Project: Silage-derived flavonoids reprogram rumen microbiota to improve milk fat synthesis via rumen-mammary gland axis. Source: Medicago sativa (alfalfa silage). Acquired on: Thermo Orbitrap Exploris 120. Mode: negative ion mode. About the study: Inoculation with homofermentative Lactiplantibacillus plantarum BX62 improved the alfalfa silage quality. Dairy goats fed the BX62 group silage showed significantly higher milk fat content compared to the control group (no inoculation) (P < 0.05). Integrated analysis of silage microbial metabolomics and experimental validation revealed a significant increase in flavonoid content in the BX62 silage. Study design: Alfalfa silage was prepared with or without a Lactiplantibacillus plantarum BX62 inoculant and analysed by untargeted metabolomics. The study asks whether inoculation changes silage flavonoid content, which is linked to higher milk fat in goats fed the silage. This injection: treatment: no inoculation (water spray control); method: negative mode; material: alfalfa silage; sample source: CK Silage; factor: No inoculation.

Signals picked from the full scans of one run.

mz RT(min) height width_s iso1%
307.034 0.52 2.3e6 4 -
243.967 0.52 1.3e6 5 -
215.055 0.52 1.2e6 3 -
346.160 0.52 9.3e5 5 -
159.066 0.52 2.6e6 10 -
293.150 0.52 1.4e6 3 -
382.080 0.52 1.1e6 6 -
156.066 0.53 5.2e6 8 9
198.076 0.53 1.7e6 4 -
238.035 0.53 1.1e6 5 -
89.029 0.54 7.0e6 3 -
310.176 0.54 3.0e6 3 19
202.071 0.54 2.7e6 7 -
341.106 0.54 9.3e5 4 -
271.057 0.54 1.1e6 7 -
117.014 0.55 4.6e6 6 -
194.074 0.55 9.7e5 31 -
340.102 0.55 4.8e6 4 -
89.021 0.56 4.2e6 10 -
323.133 0.56 2.8e6 5 11
277.118 0.56 2.3e6 3 -
74.024 0.57 1.6e6 36 -
115.040 0.57 1.2e6 15 -
117.055 0.58 1.8e6 4 -
257.027 0.59 2.6e6 5 10
223.081 0.59 1.5e6 31 -
289.053 0.60 1.5e6 9 -
342.129 0.60 9.7e5 8 -
165.030 0.61 1.2e6 3 -
219.077 0.61 4.3e6 3 12
180.066 0.61 2.1e6 3 -
279.134 0.61 1.5e6 2 -
255.097 0.61 1.1e6 4 -
189.076 0.61 1.1e6 6 -
532.175 0.61 9.8e5 2 -
165.055 0.61 9.7e5 8 -
329.150 0.62 7.5e6 2 20
274.092 0.62 5.4e6 2 -
340.186 0.62 5.3e6 2 17
358.149 0.62 5.1e6 3 22
312.155 0.62 4.9e6 2 -
147.045 0.62 4.9e6 3 14
340.150 0.62 4.6e6 2 16
214.071 0.62 4.2e6 3 10
268.129 0.62 3.8e6 2 14
321.071 0.62 3.8e6 5 17
186.040 0.62 3.5e6 14 -
236.096 0.62 3.2e6 2 18
298.140 0.62 3.2e6 2 -
432.234 0.62 3.2e6 2 -
211.072 0.62 2.8e6 2 -
367.123 0.62 2.6e6 2 -
312.108 0.62 2.5e6 3 -
282.145 0.62 2.4e6 2 -
215.055 0.62 2.4e6 2 -
181.097 0.62 2.4e6 2 -
427.255 0.62 2.2e6 2 -
330.202 0.62 2.0e6 2 -
279.098 0.62 2.0e6 2 -
144.066 0.62 2.0e6 6 -
288.155 0.62 1.9e6 2 -
291.089 0.62 1.8e6 2 -
286.176 0.62 1.8e6 2 -
326.123 0.62 1.7e6 3 -
254.079 0.62 1.7e6 4 -
371.097 0.62 1.7e6 8 -
120.012 0.62 1.7e6 3 -
336.129 0.62 1.6e6 3 -
250.057 0.62 1.6e6 3 -
233.066 0.62 1.5e6 4 -
340.125 0.62 1.5e6 3 -
258.145 0.62 1.4e6 3 -
344.181 0.62 1.4e6 2 -
244.129 0.62 1.4e6 2 -
145.050 0.62 1.4e6 3 -
345.165 0.62 1.3e6 2 -
342.166 0.62 1.2e6 3 -
359.061 0.62 1.2e6 4 -
261.051 0.62 1.1e6 2 -
422.156 0.62 1.0e6 2 -
196.061 0.62 1.0e6 2 -
232.082 0.62 1.0e6 9 -
444.197 0.62 9.8e5 2 -
231.087 0.62 9.6e5 5 -
211.108 0.62 9.6e5 2 -
284.160 0.62 9.3e5 6 -
287.124 0.62 9.2e5 3 -
272.161 0.62 9.2e5 2 -
165.068 0.62 9.2e5 3 -
291.107 0.63 6.3e6 2 12
322.140 0.63 5.5e6 4 14
217.061 0.63 3.7e6 3 -
221.092 0.63 3.3e6 3 15
293.150 0.63 3.3e6 3 18
396.126 0.63 2.5e6 2 20
316.150 0.63 2.5e6 4 -
284.124 0.63 2.4e6 3 -
368.155 0.63 2.2e6 2 -
328.150 0.63 2.1e6 3 -
230.012 0.63 2.1e6 3 -
